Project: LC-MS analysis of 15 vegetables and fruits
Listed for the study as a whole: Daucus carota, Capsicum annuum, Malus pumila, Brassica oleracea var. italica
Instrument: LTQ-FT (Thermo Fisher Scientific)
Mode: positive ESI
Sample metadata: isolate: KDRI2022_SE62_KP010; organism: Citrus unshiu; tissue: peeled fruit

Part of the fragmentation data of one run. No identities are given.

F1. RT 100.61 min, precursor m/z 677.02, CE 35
223.34 = 156 / 283.49 = 221 / 307.46 = 88 / 333.42 = 102 /
335.40 = 108 / 336.68 = 147 / 351.38 = 93 / 357.12 = 102 /
361.39 = 102 / 395.30 = 154 / 416.52 = 162 / 462.11 = 90 /
477.36 = 151 / 491.67 = 90 / 521.92 = 127 / 523.46 = 140 /
532.66 = 134 / 588.31 = 114 / 590.94 = 204 / 597.60 = 87 /
602.79 = 128 / 603.51 = 117 / 616.64 = 194 / 617.65 = 160 /
618.74 = 191 / 619.51 = 107 / 623.17 = 106 / 631.68 = 98 /
634.72 = 88 / 640.14 = 118 / 641.30 = 333 / 642.30 = 98 /
645.50 = 91 / 658.47 = 1000 / 659.59 = 684 / 676.74 = 106

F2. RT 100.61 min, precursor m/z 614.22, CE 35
221.08 = 66 / 265.09 = 46 / 307.37 = 48 / 309.21 = 60 /
371.32 = 42 / 415.22 = 1000 / 539.43 = 44 / 555.14 = 48 /
572.20 = 135 / 595.46 = 179 / 596.55 = 108 / 597.24 = 334

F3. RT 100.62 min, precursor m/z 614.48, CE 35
371.13 = 57 / 415.21 = 1000 / 572.16 = 118 / 573.31 = 42 /
596.81 = 182 / 597.45 = 301

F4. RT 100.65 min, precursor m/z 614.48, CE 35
415.21 = 1000 / 572.23 = 129 / 573.32 = 52 / 596.53 = 113 /
597.27 = 312

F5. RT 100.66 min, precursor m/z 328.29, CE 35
123.07 = 48 / 214.24 = 52 / 228.08 = 62 / 250.13 = 122 /
282.26 = 309 / 292.21 = 133 / 300.14 = 84 / 310.23 = 1000

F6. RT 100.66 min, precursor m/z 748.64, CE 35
268.18 = 79 / 282.95 = 88 / 310.61 = 103 / 347.12 = 88 /
359.02 = 127 / 405.30 = 194 / 421.30 = 70 / 428.69 = 82 /
445.34 = 87 / 455.60 = 143 / 457.46 = 100 / 459.83 = 130 /
488.29 = 84 / 489.38 = 128 / 541.17 = 78 / 547.40 = 111 /
548.27 = 369 / 549.34 = 121 / 575.24 = 67 / 618.47 = 116 /
629.82 = 82 / 631.61 = 71 / 632.49 = 84 / 673.50 = 70 /
677.47 = 76 / 685.86 = 93 / 687.62 = 120 / 688.57 = 119 /
689.70 = 67 / 691.20 = 122 / 698.79 = 161 / 701.63 = 77 /
712.51 = 177 / 729.68 = 427 / 730.42 = 1000 / 731.36 = 330

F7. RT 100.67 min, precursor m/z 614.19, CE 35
177.09 = 48 / 221.00 = 65 / 264.39 = 40 / 305.49 = 65 /
307.39 = 151 / 309.43 = 54 / 371.22 = 96 / 381.58 = 42 /
407.37 = 47 / 415.31 = 1000 / 509.47 = 43 / 546.36 = 78 /
564.56 = 46 / 567.48 = 83 / 568.70 = 64 / 572.20 = 416 /
573.22 = 122 / 582.43 = 59 / 595.27 = 161 / 596.43 = 216 /
597.29 = 268

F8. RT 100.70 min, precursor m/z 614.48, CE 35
327.31 = 61 / 415.31 = 1000 / 572.24 = 121 / 573.06 = 50 /
596.16 = 77 / 597.21 = 354

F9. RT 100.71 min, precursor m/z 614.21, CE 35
305.43 = 42 / 307.39 = 94 / 309.15 = 68 / 333.43 = 51 /
371.29 = 49 / 377.36 = 46 / 393.46 = 47 / 415.21 = 1000 /
514.57 = 42 / 553.35 = 69 / 568.05 = 77 / 572.24 = 370 /
578.57 = 73 / 595.55 = 305 / 596.60 = 158 / 597.38 = 177

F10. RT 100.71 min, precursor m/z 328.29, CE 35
116.74 = 60 / 131.00 = 46 / 144.80 = 52 / 146.04 = 48 /
227.03 = 54 / 228.08 = 41 / 249.11 = 46 / 250.17 = 78 /
268.69 = 55 / 282.25 = 235 / 283.16 = 57 / 292.14 = 49 /
300.27 = 117 / 310.22 = 1000

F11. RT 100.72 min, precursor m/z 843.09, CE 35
240.98 = 231 / 282.92 = 174 / 310.11 = 219 / 352.14 = 312 /
361.16 = 164 / 389.52 = 165 / 405.19 = 192 / 462.25 = 168 /
477.21 = 285 / 495.29 = 191 / 503.64 = 213 / 517.11 = 205 /
524.43 = 240 / 539.17 = 221 / 567.56 = 226 / 591.47 = 254 /
609.55 = 390 / 613.87 = 235 / 631.04 = 204 / 635.80 = 184 /
657.13 = 239 / 659.10 = 184 / 677.56 = 200 / 701.27 = 245 /
703.06 = 227 / 754.74 = 173 / 780.53 = 227 / 781.76 = 264 /
785.08 = 1000 / 797.02 = 842 / 810.37 = 590 / 811.71 = 663 /
824.18 = 598 / 824.83 = 708 / 826.00 = 771 / 843.35 = 190

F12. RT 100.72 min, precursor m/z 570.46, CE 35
177.01 = 42 / 371.21 = 1000 / 552.72 = 185 / 553.34 = 519

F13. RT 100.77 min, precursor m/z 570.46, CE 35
371.18 = 1000 / 552.63 = 69 / 553.27 = 413

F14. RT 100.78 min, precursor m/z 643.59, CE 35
208.89 = 82 / 211.11 = 92 / 213.05 = 80 / 285.33 = 109 /
300.95 = 95 / 327.08 = 76 / 327.73 = 89 / 330.21 = 76 /
335.42 = 656 / 336.43 = 752 / 337.32 = 210 / 338.36 = 145 /
363.69 = 74 / 368.23 = 141 / 373.27 = 106 / 375.07 = 76 /
377.22 = 89 / 404.58 = 115 / 405.46 = 103 / 431.37 = 87 /
437.37 = 91 / 459.22 = 282 / 468.68 = 85 / 487.65 = 122 /
502.14 = 77 / 521.60 = 179 / 531.53 = 124 / 579.32 = 77 /
584.55 = 130 / 585.48 = 180 / 586.81 = 200 / 608.76 = 82 /
625.90 = 173 / 626.64 = 1000 / 627.58 = 441 / 643.64 = 138

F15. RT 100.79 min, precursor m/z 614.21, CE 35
305.36 = 72 / 307.38 = 91 / 327.16 = 40 / 351.42 = 53 /
355.37 = 41 / 408.99 = 75 / 415.21 = 1000 / 438.01 = 53 /
463.47 = 55 / 554.49 = 47 / 567.80 = 73 / 568.59 = 77 /
571.64 = 62 / 572.37 = 278 / 573.19 = 76 / 595.44 = 343 /
596.48 = 168 / 597.27 = 323

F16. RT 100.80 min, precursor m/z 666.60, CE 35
199.02 = 51 / 279.29 = 75 / 283.39 = 256 / 292.95 = 74 /
295.01 = 58 / 310.31 = 78 / 311.35 = 381 / 333.63 = 49 /
337.45 = 81 / 389.25 = 128 / 390.31 = 105 / 415.16 = 61 /
420.91 = 74 / 429.18 = 51 / 434.41 = 68 / 460.25 = 62 /
469.08 = 47 / 519.72 = 48 / 523.48 = 65 / 577.33 = 84 /
579.94 = 67 / 581.23 = 83 / 582.66 = 67 / 590.48 = 57 /
592.31 = 90 / 594.52 = 135 / 605.48 = 47 / 609.47 = 81 /
619.47 = 145 / 621.66 = 47 / 622.74 = 83 / 623.57 = 171 /
632.42 = 97 / 649.78 = 134 / 650.64 = 1000 / 651.61 = 130

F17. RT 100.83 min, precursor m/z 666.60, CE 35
204.93 = 132 / 280.17 = 162 / 311.39 = 336 / 351.41 = 108 /
371.27 = 139 / 389.39 = 337 / 406.68 = 205 / 417.22 = 133 /
421.21 = 158 / 434.49 = 119 / 435.54 = 161 / 469.62 = 103 /
477.36 = 227 / 479.25 = 116 / 481.44 = 121 / 491.31 = 209 /
499.45 = 131 / 509.37 = 103 / 517.43 = 117 / 519.33 = 141 /
551.39 = 188 / 563.58 = 109 / 579.33 = 134 / 581.77 = 121 /
583.37 = 101 / 585.58 = 112 / 590.63 = 106 / 593.45 = 211 /
600.47 = 121 / 607.45 = 171 / 609.51 = 110 / 613.56 = 131 /
621.32 = 226 / 623.76 = 182 / 648.67 = 239 / 649.58 = 1000

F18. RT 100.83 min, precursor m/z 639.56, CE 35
369.34 = 90 / 371.35 = 224 / 373.30 = 61 / 387.15 = 63 /
389.27 = 561 / 406.91 = 281 / 551.29 = 55 / 565.36 = 48 /
611.57 = 367 / 621.48 = 1000

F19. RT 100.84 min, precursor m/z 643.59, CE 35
181.04 = 88 / 205.27 = 113 / 235.17 = 117 / 308.50 = 287 /
309.37 = 144 / 311.21 = 114 / 321.39 = 109 / 335.40 = 1000 /
336.36 = 901 / 337.42 = 204 / 341.25 = 109 / 355.42 = 91 /
356.95 = 99 / 371.26 = 90 / 441.63 = 94 / 457.65 = 208 /
459.44 = 214 / 465.33 = 89 / 475.13 = 247 / 476.77 = 101 /
485.43 = 104 / 523.01 = 247 / 538.18 = 174 / 554.29 = 186 /
559.34 = 139 / 570.31 = 91 / 584.67 = 102 / 586.69 = 90 /
594.75 = 331 / 600.89 = 116 / 608.42 = 162 / 609.11 = 133 /
610.47 = 87 / 617.12 = 120 / 626.44 = 738 / 627.29 = 740

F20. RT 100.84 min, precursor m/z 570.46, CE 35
371.23 = 1000 / 552.66 = 65 / 553.37 = 272

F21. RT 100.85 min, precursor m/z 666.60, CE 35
192.93 = 141 / 310.36 = 321 / 311.46 = 177 / 312.54 = 163 /
327.30 = 141 / 335.42 = 207 / 338.13 = 273 / 339.25 = 239 /
384.23 = 178 / 389.03 = 271 / 399.34 = 132 / 407.01 = 156 /
408.67 = 167 / 436.38 = 537 / 460.27 = 134 / 462.34 = 130 /
471.18 = 160 / 480.58 = 133 / 535.63 = 135 / 538.27 = 168 /
543.61 = 133 / 548.82 = 132 / 559.61 = 235 / 581.63 = 174 /
587.36 = 141 / 594.16 = 335 / 601.28 = 139 / 622.58 = 480 /
624.84 = 184 / 626.23 = 153 / 632.45 = 378 / 633.98 = 190 /
638.33 = 175 / 649.91 = 413 / 650.58 = 1000 / 651.21 = 826

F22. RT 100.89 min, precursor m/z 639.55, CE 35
283.26 = 49 / 351.28 = 41 / 369.28 = 174 / 371.31 = 322 /
387.20 = 109 / 389.25 = 632 / 406.35 = 63 / 406.98 = 303 /
429.50 = 59 / 593.12 = 46 / 603.49 = 44 / 611.60 = 399 /
620.89 = 151 / 621.51 = 1000

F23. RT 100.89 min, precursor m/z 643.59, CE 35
239.18 = 101 / 249.25 = 79 / 254.22 = 73 / 307.18 = 82 /
321.27 = 79 / 335.41 = 758 / 336.45 = 1000 / 337.48 = 202 /
349.28 = 79 / 363.77 = 77 / 392.60 = 73 / 397.33 = 77 /
412.19 = 95 / 439.43 = 80 / 445.56 = 99 / 459.29 = 394 /
474.43 = 96 / 475.23 = 91 / 501.40 = 101 / 519.21 = 123 /
530.66 = 141 / 537.15 = 110 / 544.85 = 100 / 556.25 = 93 /
560.07 = 145 / 584.45 = 93 / 595.05 = 114 / 598.28 = 99 /
602.49 = 162 / 609.34 = 409 / 612.55 = 100 / 613.46 = 120 /
625.93 = 146 / 626.57 = 660 / 627.22 = 567 / 627.97 = 94

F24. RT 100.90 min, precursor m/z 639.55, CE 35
186.94 = 57 / 201.08 = 43 / 249.14 = 62 / 265.26 = 102 /
282.30 = 423 / 283.47 = 87 / 333.49 = 306 / 341.05 = 56 /
369.26 = 161 / 370.38 = 48 / 371.38 = 278 / 372.35 = 206 /
389.19 = 588 / 390.29 = 303 / 406.94 = 369 / 407.92 = 136 /
430.23 = 104 / 573.23 = 53 / 591.35 = 83 / 594.54 = 192 /
611.51 = 356 / 612.63 = 270 / 621.55 = 817 / 622.56 = 1000 /
639.68 = 48

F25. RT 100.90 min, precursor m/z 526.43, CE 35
327.20 = 1000 / 508.80 = 212 / 509.41 = 622

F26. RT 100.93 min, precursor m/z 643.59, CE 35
194.13 = 55 / 236.83 = 50 / 251.19 = 75 / 273.26 = 56 /
282.25 = 64 / 308.23 = 88 / 309.08 = 48 / 331.11 = 54 /
335.44 = 1000 / 336.46 = 325 / 380.99 = 137 / 393.31 = 70 /
395.19 = 52 / 400.50 = 77 / 411.17 = 59 / 416.09 = 59 /
421.22 = 55 / 434.26 = 72 / 527.10 = 64 / 529.63 = 65 /
543.38 = 156 / 544.52 = 52 / 555.20 = 87 / 568.60 = 52 /
583.22 = 109 / 584.07 = 56 / 585.55 = 71 / 597.81 = 115 /
599.32 = 68 / 601.45 = 75 / 609.66 = 64 / 611.25 = 53 /
624.85 = 142 / 625.57 = 394 / 626.67 = 48 / 643.36 = 110

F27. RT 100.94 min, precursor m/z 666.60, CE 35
262.48 = 103 / 271.03 = 68 / 277.06 = 74 / 311.44 = 178 /
337.57 = 111 / 371.24 = 107 / 389.32 = 228 / 409.46 = 91 /
415.15 = 165 / 419.54 = 78 / 443.62 = 98 / 453.35 = 72 /
457.09 = 73 / 461.01 = 76 / 475.40 = 82 / 499.44 = 94 /
505.30 = 72 / 519.64 = 70 / 545.66 = 122 / 579.37 = 169 /
593.62 = 66 / 594.47 = 67 / 597.33 = 81 / 607.46 = 159 /
609.52 = 99 / 613.86 = 138 / 623.50 = 92 / 625.62 = 140 /
631.46 = 96 / 632.42 = 82 / 633.47 = 87 / 635.27 = 81 /
639.57 = 159 / 642.83 = 71 / 649.39 = 1000 / 650.48 = 209

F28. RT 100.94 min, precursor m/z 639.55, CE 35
187.00 = 62 / 249.35 = 59 / 283.47 = 54 / 341.11 = 61 /
369.30 = 106 / 371.34 = 212 / 373.21 = 65 / 387.25 = 62 /
389.30 = 536 / 406.87 = 404 / 429.90 = 55 / 509.21 = 63 /
551.36 = 49 / 611.57 = 395 / 621.49 = 1000

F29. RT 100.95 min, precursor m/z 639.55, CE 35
186.98 = 56 / 205.24 = 59 / 249.26 = 59 / 282.31 = 303 /
333.50 = 142 / 335.42 = 42 / 341.37 = 44 / 369.18 = 160 /
370.23 = 54 / 371.29 = 221 / 372.44 = 86 / 387.27 = 70 /
388.28 = 72 / 389.23 = 385 / 390.31 = 274 / 406.90 = 214 /
408.05 = 151 / 429.90 = 59 / 510.36 = 41 / 580.32 = 43 /
594.75 = 217 / 611.47 = 209 / 612.62 = 277 / 621.47 = 549 /
622.51 = 1000 / 623.38 = 45

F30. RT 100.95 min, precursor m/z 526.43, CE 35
327.18 = 1000 / 508.65 = 72 / 509.26 = 467
